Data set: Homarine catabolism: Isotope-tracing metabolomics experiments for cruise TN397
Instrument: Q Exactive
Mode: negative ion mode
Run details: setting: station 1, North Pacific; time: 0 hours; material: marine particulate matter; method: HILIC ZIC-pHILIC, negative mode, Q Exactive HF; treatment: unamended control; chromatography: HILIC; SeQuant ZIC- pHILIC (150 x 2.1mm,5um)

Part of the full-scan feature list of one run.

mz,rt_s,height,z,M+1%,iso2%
74.9927,754,5.5e5,-,-,-
204.0887,754,4.8e4,-,-,-
429.1260,754,4.3e4,-,-,-
133.0510,755,4.1e5,-,-,-
131.0355,755,3.6e5,-,-,-
99.0189,755,2.2e5,-,-,-
76.0028,755,2.1e5,-,-,-
161.0826,755,9.3e4,-,-,-
79.0290,755,7.1e4,-,-,-
228.0889,755,6.2e4,-,-,-
132.0194,755,5.8e4,-,-,-
94.0400,755,5.7e4,-,-,-
61.0431,755,5.6e4,-,-,-
149.0542,755,5.1e4,-,-,-
203.0935,755,4.9e4,-,-,-
152.9704,755,4.7e4,-,-,-
109.0509,755,4.3e4,-,-,-
158.0716,757,5.9e4,-,-,-
230.1048,757,4.3e4,-,-,-
96.0556,758,1.7e5,-,-,-
61.0271,758,1.0e5,-,-,-
200.0939,758,6.4e4,-,-,-
126.0300,758,5.1e4,-,-,-
243.1001,758,4.9e4,-,-,-
155.0355,758,4.3e4,-,-,-
200.0575,759,4.9e4,-,-,-
154.0614,759,4.9e4,-,-,-
146.0352,761,1.1e5,-,-,-
137.0459,761,6.4e4,-,-,-
227.0575,762,5.3e4,-,-,-
174.0667,763,7.9e4,-,-,-
122.0714,763,4.4e4,-,-,-
133.9842,765,6.0e4,-,-,-
113.0234,765,4.7e4,-,-,-
165.0187,766,1.8e5,-,-,-
82.9598,766,6.7e4,-,-,-
115.0503,766,4.4e4,-,-,-
61.0021,767,1.7e5,-,-,-
171.1385,767,4.8e4,-,-,-
105.0448,768,4.5e5,-,-,-
131.0355,768,3.9e5,-,-,-
237.0894,768,4.7e4,-,-,-
169.0976,768,4.6e4,-,-,-
122.0350,769,4.0e5,-,-,-
160.0622,769,1.1e5,-,-,-
61.0367,769,7.7e4,-,-,-
137.0459,769,7.6e4,-,-,-
151.0617,769,6.6e4,-,-,-
115.0139,769,6.0e4,-,-,-
178.0616,769,5.7e4,-,-,-
146.0545,769,5.2e4,-,-,-
137.0541,769,4.6e4,-,-,-
93.0194,769,4.6e4,-,-,-
61.0430,769,6.1e4,-,-,-
93.0083,770,3.1e5,-,-,-
97.0396,770,2.8e5,-,-,-
73.0158,770,1.5e5,-,-,-
129.0184,770,9.7e4,-,-,-
95.0603,770,8.8e4,-,-,-
115.0292,770,6.9e4,-,-,-
151.0506,770,6.5e4,-,-,-
112.0142,770,6.5e4,-,-,-
119.0353,770,6.2e4,-,-,-
99.0077,770,5.7e4,-,-,-
148.0621,770,5.6e4,-,-,-
93.0196,770,5.1e4,-,-,-
85.0396,770,4.9e4,-,-,-
108.0444,770,4.8e4,-,-,-
169.0514,770,4.7e4,-,-,-
117.0448,770,4.7e4,-,-,-
199.0621,770,4.7e4,-,-,-
204.0888,770,4.6e4,-,-,-
136.0508,771,5.1e5,-,-,-
93.0335,771,2.2e5,-,-,-
116.0244,771,1.5e5,-,-,-
138.0188,771,7.6e4,-,-,-
158.0465,771,7.1e4,-,-,-
193.0726,771,5.9e4,-,-,-
142.0402,771,5.4e4,-,-,-
147.0291,772,4.9e5,-,-,-
81.0447,772,4.8e5,-,-,-
76.9869,772,4.0e5,-,-,-
135.0191,772,5.2e4,-,-,-
203.0935,772,4.9e4,-,-,-
176.0823,773,4.6e4,-,-,-
95.0240,777,3.7e5,-,-,-
89.0134,777,1.4e5,-,-,-
61.0359,778,9.7e4,-,-,-
196.0625,780,5.1e4,-,-,-
93.0447,780,4.5e4,-,-,-
61.0175,781,3.3e5,-,-,-
98.9729,781,5.8e4,-,-,-
145.0135,782,1.3e5,-,-,-
214.0804,782,8.1e4,-,-,-
190.9744,782,4.4e4,-,-,-
61.0019,783,1.6e5,-,-,-
101.0233,783,1.4e5,-,-,-
92.0495,783,1.4e5,-,-,-
151.0617,783,5.8e4,-,-,-
154.0614,783,4.3e4,-,-,-
214.9335,786,4.4e4,-,-,-
82.0399,787,5.2e5,-,-,-
159.0295,787,7.7e4,-,-,-
61.0037,788,1.0e5,-,-,-
177.0400,789,2.0e5,-,-,-
61.9982,791,1.0e5,-,-,-
61.0361,792,9.0e4,-,-,-
61.0270,793,7.6e4,-,-,-
80.0107,793,6.0e4,-,-,-
61.0430,793,5.5e4,-,-,-
61.0367,794,6.3e4,-,-,-
122.0350,796,4.0e5,-,-,-
118.0400,797,3.3e5,-,-,-
169.0976,797,4.9e4,-,-,-
133.0132,798,4.1e5,-,-,-
117.0911,798,4.9e4,-,-,-
122.0349,799,3.5e5,-,-,-
61.0027,801,2.7e5,-,-,-
61.0046,801,7.8e4,-,-,-
161.0086,801,4.4e4,-,-,-
95.0603,802,5.7e4,-,-,-
113.0234,803,4.4e4,-,-,-
175.0242,804,5.0e5,-,-,-
61.0173,804,3.9e5,-,-,-
122.0350,804,3.5e5,-,-,-
80.0242,804,4.9e4,-,-,-
96.0193,804,4.8e4,-,-,-
93.0083,805,2.7e5,-,-,-
148.9611,805,1.6e5,-,-,-
174.0779,805,6.9e4,-,-,-
82.0049,806,5.0e4,-,-,-
194.9056,806,4.5e4,-,-,-
89.0233,807,2.1e5,-,-,-
181.0138,808,5.8e4,-,-,-
163.0242,808,4.6e4,-,-,-
61.0019,809,2.8e5,-,-,-
214.0806,809,6.5e4,-,-,-
190.9744,809,6.1e4,-,-,-
80.0106,809,5.2e4,-,-,-
131.0355,813,4.7e5,-,-,-
158.0716,813,6.1e4,-,-,-
132.9834,815,1.9e5,-,-,-
205.0728,815,4.6e4,-,-,-
115.0027,816,1.3e5,-,-,-
115.0139,816,5.0e4,-,-,-
99.0554,816,4.5e4,-,-,-
272.9245,816,4.3e4,-,-,-
199.0736,816,4.3e4,-,-,-
122.0350,817,4.2e5,-,-,-
189.0778,817,2.4e5,-,-,-
171.1384,818,5.6e4,-,-,-
214.0807,821,8.1e4,-,-,-
117.0910,821,4.3e4,-,-,-
180.9576,822,8.5e4,-,-,-
61.0272,822,5.9e4,-,-,-
156.9424,823,1.1e5,-,-,-
96.9837,823,4.7e4,-,-,-
144.9746,823,4.9e4,-,-,-
122.0350,824,5.1e5,-,-,-
120.0193,824,1.3e5,-,-,-
133.0510,825,3.9e5,-,-,-
61.0016,825,3.0e5,-,-,-
239.1057,825,4.9e4,-,-,-
169.0976,826,4.5e4,-,-,-
61.0175,827,4.2e5,-,-,-
199.0620,828,5.9e4,-,-,-
165.0409,830,5.0e4,-,-,-
188.9540,831,5.3e4,-,-,-
125.0710,831,4.5e4,-,-,-
134.8936,831,4.4e4,-,-,-
76.9869,832,5.0e5,-,-,-
84.0080,832,2.1e5,-,-,-
133.0398,832,1.4e5,-,-,-
117.0193,832,1.2e5,-,-,-
116.0343,832,5.2e4,-,-,-
113.0233,832,5.2e4,-,-,-
99.0553,832,4.8e4,-,-,-
68.0242,832,4.3e4,-,-,-
95.0240,833,4.4e5,-,-,-
138.0664,833,2.6e5,-,-,-
186.0780,833,2.5e5,-,-,-
67.0289,833,2.3e5,-,-,-
76.0028,833,2.2e5,-,-,-
94.0287,833,1.7e5,-,-,-
94.0035,833,1.2e5,-,-,-
137.0460,833,1.2e5,-,-,-
158.0465,833,1.1e5,-,-,-
94.0400,833,8.5e4,-,-,-
148.0621,833,7.8e4,-,-,-
193.0728,833,7.3e4,-,-,-
108.0444,833,6.2e4,-,-,-
214.9336,833,5.6e4,-,-,-
146.0463,833,4.9e4,-,-,-
115.0503,833,4.9e4,-,-,-
123.0302,833,4.8e4,-,-,-
164.0652,833,4.7e4,-,-,-
153.0297,833,4.5e4,-,-,-
96.0080,834,1.2e5,-,-,-
179.0561,834,1.1e5,-,-,-
98.9729,834,5.8e4,-,-,-
